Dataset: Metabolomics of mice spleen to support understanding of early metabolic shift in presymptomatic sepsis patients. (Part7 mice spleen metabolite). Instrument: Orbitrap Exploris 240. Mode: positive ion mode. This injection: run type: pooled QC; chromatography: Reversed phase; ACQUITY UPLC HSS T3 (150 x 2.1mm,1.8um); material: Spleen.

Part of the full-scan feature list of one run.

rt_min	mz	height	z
4.74	669.528	3.2e5	-
4.74	784.961	3.1e5	-
4.74	581.280	3.1e5	-
4.74	588.806	3.0e5	-
4.76	86.096	1.8e6	-
4.76	255.132	5.8e5	-
4.76	693.457	3.7e5	-
4.76	669.436	3.1e5	-
4.76	659.873	3.0e5	-
4.77	424.217	6.3e5	-
4.77	516.946	5.8e5	3
4.77	605.352	4.7e5	-
4.78	286.187	1.2e6	-
4.78	487.251	9.6e5	-
4.78	208.653	4.0e5	-
4.79	303.145	2.5e6	1
4.79	253.068	7.7e5	-
4.79	166.072	3.8e5	-
4.79	162.076	2.8e5	-
4.80	544.315	2.9e6	2
4.80	238.124	7.5e5	2
4.80	473.272	5.5e5	3
4.80	127.050	4.9e5	-
4.80	323.064	4.3e5	-
4.80	475.241	4.0e5	-
4.80	225.087	3.6e5	-
4.80	359.240	3.5e5	-
4.81	242.114	2.8e6	-
4.81	488.265	2.6e6	2
4.81	363.212	7.8e5	3
4.81	485.326	6.6e5	2
4.81	407.207	5.9e5	-
4.81	339.059	4.6e5	-
4.81	319.866	4.2e5	3
4.81	313.174	3.9e5	-
4.81	359.723	3.3e5	-
4.82	288.203	1.8e6	1
4.82	290.135	1.6e6	1
4.82	417.222	1.4e6	2
4.82	229.155	4.8e5	-
4.82	315.194	4.0e5	3
4.82	281.640	3.4e5	-
4.82	273.108	3.1e5	-
4.82	363.698	3.1e5	-
4.82	375.224	2.9e5	-
4.82	272.124	2.9e5	-
4.83	258.145	7.0e5	-
4.83	662.662	4.0e5	-
4.83	246.145	2.8e5	-
4.84	384.188	1.6e6	1
4.84	400.231	3.9e5	-
4.86	311.124	1.5e6	-
4.86	301.205	1.3e6	2
4.86	318.177	1.1e6	-
4.86	416.262	1.0e6	1
4.86	261.090	6.0e5	-
4.86	279.101	5.9e5	-
4.86	315.646	4.5e5	2
4.86	255.095	3.7e5	-
4.86	630.285	3.7e5	-
4.86	237.163	3.5e5	-
4.86	183.076	3.4e5	-
4.86	601.403	3.0e5	-
4.86	656.651	2.8e5	-
4.87	222.656	1.1e6	-
4.87	359.265	8.3e5	-
4.87	252.159	7.5e5	1
4.87	104.071	5.9e5	-
4.87	317.159	5.0e5	-
4.87	275.125	3.8e5	-
4.87	409.245	3.3e5	-
4.87	341.709	3.3e5	2
4.87	400.753	3.1e5	-
4.88	306.166	2.3e6	-
4.88	445.733	1.6e6	2
4.88	345.213	1.2e6	-
4.88	477.249	1.1e6	-
4.88	732.379	9.5e5	1
4.88	517.161	8.6e5	-
4.88	375.235	8.4e5	-
4.88	604.896	6.9e5	2
4.88	403.599	4.8e5	3
4.88	187.108	4.8e5	-
4.88	260.160	4.5e5	-
4.88	227.100	3.6e5	-
4.88	74.060	3.5e5	-
4.88	270.145	3.4e5	-
4.88	288.155	3.1e5	-
4.88	171.113	2.9e5	-
4.89	424.207	9.5e5	2
4.89	335.188	5.8e5	-
4.89	440.225	4.5e5	-
4.89	400.256	3.7e5	-
4.89	317.182	3.1e5	-
4.89	393.653	2.9e5	-
4.90	495.273	9.2e5	-
4.90	336.729	8.7e5	-
4.90	603.262	7.4e5	-
4.90	431.261	7.2e5	-
4.90	331.198	6.8e5	-
4.90	304.187	4.4e5	-
4.90	345.225	3.4e5	-
4.91	359.240	2.4e6	-
4.91	384.711	1.8e6	2
4.91	349.185	1.2e6	-
4.91	244.129	1.2e6	1
4.91	639.358	6.2e5	-
4.92	259.161	2.8e6	3
4.92	317.218	2.1e6	1
4.92	802.456	9.0e5	2
4.92	401.731	7.7e5	2
4.92	415.197	7.2e5	-
4.92	401.982	6.5e5	-
4.92	404.175	6.1e5	-
4.92	272.682	3.4e5	-
4.92	426.246	3.0e5	-
4.93	153.066	1.5e6	-
4.93	234.650	9.2e5	-
4.93	468.293	6.9e5	-
4.93	613.971	6.7e5	-
4.93	251.064	6.3e5	-
4.93	113.035	6.0e5	-
4.93	476.277	5.7e5	2
4.93	614.172	5.5e5	-
4.93	613.770	4.5e5	-
4.93	628.521	4.3e5	-
4.93	316.234	4.2e5	-
4.93	767.212	3.9e5	2
4.93	154.050	3.8e5	-
4.93	248.666	3.6e5	-
4.93	733.610	3.6e5	-
4.93	516.208	3.6e5	-
4.93	305.687	3.5e5	-
4.93	733.442	3.5e5	-
4.93	767.463	3.3e5	-
4.95	206.139	1.9e6	2
4.95	260.635	1.9e6	-
4.95	604.318	1.8e6	-
4.95	197.626	1.6e6	-
4.95	318.631	1.1e6	2
4.95	356.745	1.1e6	2
4.95	545.297	9.1e5	3
4.95	283.158	9.1e5	1
4.95	640.414	7.4e5	2
4.95	302.662	5.8e5	-
4.95	454.241	5.4e5	-
4.95	303.166	4.8e5	-
4.95	406.698	4.8e5	-
4.95	427.278	4.6e5	3
4.95	518.282	4.4e5	-
4.95	129.102	4.3e5	-
4.95	398.203	3.1e5	-
4.95	361.172	3.0e5	-
4.96	471.220	2.5e6	-
4.96	520.263	8.7e5	-
4.96	432.221	7.8e5	-
4.96	621.173	4.2e5	-
4.96	621.374	3.9e5	-
4.96	459.291	3.2e5	-
4.96	776.214	3.2e5	-
4.97	422.240	1.8e6	1
4.97	176.092	1.6e6	-
4.97	274.140	7.0e5	-
4.97	144.066	5.2e5	-
4.97	112.051	3.0e5	-
4.97	621.574	2.8e5	-
4.98	480.293	2.4e6	1
4.98	384.703	2.0e6	2
4.98	725.946	2.0e6	2
4.98	482.236	1.4e6	1
4.98	483.266	9.7e5	3
4.98	607.318	6.2e5	3
4.98	231.134	6.0e5	-
4.98	724.395	4.5e5	-
4.99	852.961	1.1e6	2
4.99	136.076	9.6e5	-
4.99	427.233	5.6e5	-
4.99	368.229	5.1e5	-
4.99	426.984	4.9e5	-
4.99	222.076	4.1e5	-
5.00	397.220	1.2e6	-
5.00	291.119	1.1e6	-
5.00	260.160	1.1e6	-
5.00	273.108	8.8e5	-
5.00	225.121	6.9e5	-
5.00	248.653	6.1e5	-
5.00	336.096	5.6e5	-
5.00	315.166	4.7e5	-
5.00	733.269	4.3e5	-
5.00	628.803	3.7e5	-
5.00	879.920	3.0e5	-
5.01	263.124	2.5e6	-
5.01	126.066	9.7e5	-
5.01	635.581	8.8e5	-
5.01	320.182	6.9e5	-
5.01	70.065	6.3e5	-
5.01	389.251	6.2e5	-
5.01	635.180	5.4e5	-
5.01	635.781	5.1e5	-
5.01	793.723	4.7e5	2
5.01	628.660	4.6e5	-
5.01	402.246	4.5e5	-
5.01	733.102	3.9e5	3
5.01	879.720	3.5e5	-
5.01	338.182	3.3e5	-
5.01	498.256	3.2e5	-
5.01	72.081	3.2e5	-
5.01	879.519	2.9e5	-
5.02	247.111	2.7e6	-
5.02	491.282	2.6e6	-
5.02	157.097	2.1e6	-
5.02	441.209	1.1e6	-
5.02	635.380	9.6e5	-
5.02	793.973	7.1e5	2
5.02	147.076	6.2e5	-
5.02	340.198	6.1e5	-
5.02	284.101	5.3e5	-
5.02	529.652	4.0e5	-
5.03	326.182	1.5e6	1
5.03	436.272	1.1e6	2
5.03	359.265	8.7e5	-
5.03	317.218	3.1e5	-
5.04	387.272	2.1e6	1
5.04	529.225	1.4e6	-
5.04	514.226	1.3e6	-
5.04	359.241	8.7e5	-
5.04	347.229	6.0e5	-
5.04	459.293	4.3e5	-
5.04	437.251	4.0e5	-
5.04	596.564	3.6e5	-
5.04	383.204	2.8e5	-
5.06	262.165	2.4e6	1
5.06	370.209	1.2e6	1
5.06	310.176	9.4e5	1
5.06	659.378	8.9e5	2
5.06	187.108	7.3e5	-
5.06	460.288	4.8e5	-
5.06	138.043	4.2e5	-
5.06	153.066	4.2e5	-
5.06	745.454	3.7e5	2
5.06	596.765	3.7e5	-
5.06	369.013	3.7e5	-
5.06	398.203	3.1e5	-
5.06	439.921	2.8e5	3
5.07	412.249	1.3e6	2
5.07	258.145	1.2e6	1
5.07	307.044	1.2e6	1
5.07	540.848	8.1e5	2
5.07	638.410	6.9e5	-
5.07	359.193	4.4e5	-
5.07	388.256	3.7e5	-
5.08	319.708	2.8e6	2
5.08	201.123	2.7e6	1
5.08	217.118	1.3e6	-
5.08	587.351	1.0e6	2
5.08	417.246	8.8e5	-
5.08	544.382	5.9e5	-
5.08	391.903	4.5e5	3
5.08	492.334	4.3e5	2
5.08	501.266	3.2e5	-
5.09	427.266	2.7e6	2
5.09	274.176	1.7e6	1
5.09	345.225	1.6e6	-
5.09	391.719	8.9e5	2
5.09	272.694	6.6e5	-
5.09	199.144	5.4e5	-
5.09	307.122	5.3e5	-
5.09	245.100	3.9e5	-
5.09	603.767	3.4e5	-
5.10	314.091	2.0e6	2
5.10	402.271	1.6e6	1
5.10	630.998	1.3e6	3
5.10	359.265	1.3e6	-
5.10	437.772	1.0e6	2
5.10	223.118	8.1e5	1
5.10	627.175	6.7e5	-
5.10	333.156	5.6e5	-
5.10	292.184	3.1e5	-
5.11	488.235	1.3e6	1
5.11	269.113	1.2e6	-
5.11	303.166	7.8e5	-
5.11	322.055	4.7e5	-
5.11	529.273	4.4e5	-
5.11	374.240	4.0e5	-
5.11	446.236	4.0e5	-
5.12	306.081	2.0e6	1
5.12	331.234	1.0e6	-
5.12	326.182	9.8e5	-
5.12	596.267	6.6e5	-
5.12	418.230	5.4e5	-
5.12	276.138	4.7e5	-
5.12	331.198	4.3e5	-
5.12	420.230	3.9e5	-
5.12	494.297	3.6e5	-
5.12	599.971	3.0e5	3
5.13	332.182	2.0e6	1
5.13	361.245	1.8e6	1
5.13	225.121	1.4e6	-
5.13	207.080	7.6e5	-
5.13	546.806	7.5e5	2
5.13	271.075	5.7e5	-
5.13	556.236	4.7e5	-
5.13	401.214	4.7e5	-
5.13	618.375	4.5e5	-
5.13	430.228	3.4e5	-
5.13	442.277	3.1e5	1
5.13	508.287	3.0e5	-
5.14	484.954	2.0e6	3
5.14	488.972	1.5e6	3
5.14	268.127	1.2e6	-
5.14	726.927	7.9e5	2
5.14	617.974	7.1e5	-
5.14	732.954	7.0e5	2
5.14	342.166	6.0e5	-
5.14	772.215	5.8e5	2
5.14	618.174	5.4e5	-
5.14	528.800	5.0e5	-
5.14	340.719	4.8e5	-
5.14	771.964	4.3e5	2
5.14	617.773	4.1e5	-
5.14	364.873	4.0e5	3
5.14	286.176	3.1e5	-
5.14	761.465	2.7e5	2
5.16	151.096	2.4e6	1
5.16	387.272	2.3e6	1
5.16	241.118	1.6e6	-
5.16	296.124	1.1e6	1
5.16	444.779	1.1e6	2
5.16	258.145	1.1e6	-
5.16	240.134	1.0e6	-
5.16	89.060	8.5e5	-
5.16	147.076	6.9e5	-
5.16	507.979	6.9e5	3
5.16	239.103	6.3e5	-
5.16	229.118	5.2e5	-
5.16	261.144	4.8e5	-
5.16	388.255	3.0e5	-
5.16	173.078	2.8e5	-
5.17	245.113	5.2e5	-
5.17	381.213	4.7e5	-
5.17	258.174	4.5e5	-
5.17	368.229	4.0e5	-
5.18	666.386	1.3e6	2
5.18	259.129	1.1e6	-
5.18	444.593	4.9e5	3
5.18	455.225	3.1e5	-
5.18	403.231	2.9e5	-
5.19	550.223	2.7e6	1
5.19	467.225	1.7e6	1
5.19	187.108	1.6e6	1
5.19	551.304	1.4e6	-
5.19	90.055	1.3e6	-
5.19	544.255	9.6e5	-
5.19	114.055	7.5e5	-
5.19	314.111	6.3e5	-
5.19	177.087	5.3e5	-
5.19	203.103	5.2e5	-
5.19	138.043	4.6e5	-
5.19	619.354	3.4e5	2
5.19	490.287	2.9e5	-
5.20	253.118	1.6e6	1
5.20	291.049	1.2e6	1
5.20	359.204	5.7e5	-
5.20	567.101	5.7e5	-
5.20	604.349	3.6e5	2
5.20	334.690	3.6e5	-
5.20	243.183	3.5e5	-
5.20	537.278	3.4e5	-
5.21	573.648	1.4e6	3
5.21	302.195	8.8e5	-
5.21	603.383	5.9e5	-
5.21	359.240	5.7e5	-
5.21	159.028	5.6e5	-
5.21	452.617	3.5e5	-
5.21	430.738	3.3e5	-
5.21	99.044	3.2e5	-
5.22	362.086	8.7e5	-
5.22	262.645	5.3e5	-
5.22	555.252	5.1e5	-
5.22	524.283	4.7e5	-
5.22	328.696	2.8e5	-
5.23	331.234	2.9e6	1
5.23	310.140	1.8e6	-
5.23	441.209	1.4e6	-
5.23	527.980	1.1e6	3
5.23	208.133	1.0e6	1
5.23	431.214	3.6e5	-
5.23	290.135	3.6e5	-
5.23	791.467	3.0e5	2
5.24	211.105	1.9e6	-
5.24	357.250	6.6e5	1
5.24	345.250	6.1e5	-
5.24	478.251	4.8e5	-
5.24	513.964	4.3e5	3
5.24	190.121	4.3e5	-
5.24	289.048	4.3e5	-
5.24	389.251	4.2e5	-
5.25	177.102	2.5e6	-
5.25	302.182	1.5e6	-
5.25	557.183	1.4e6	-
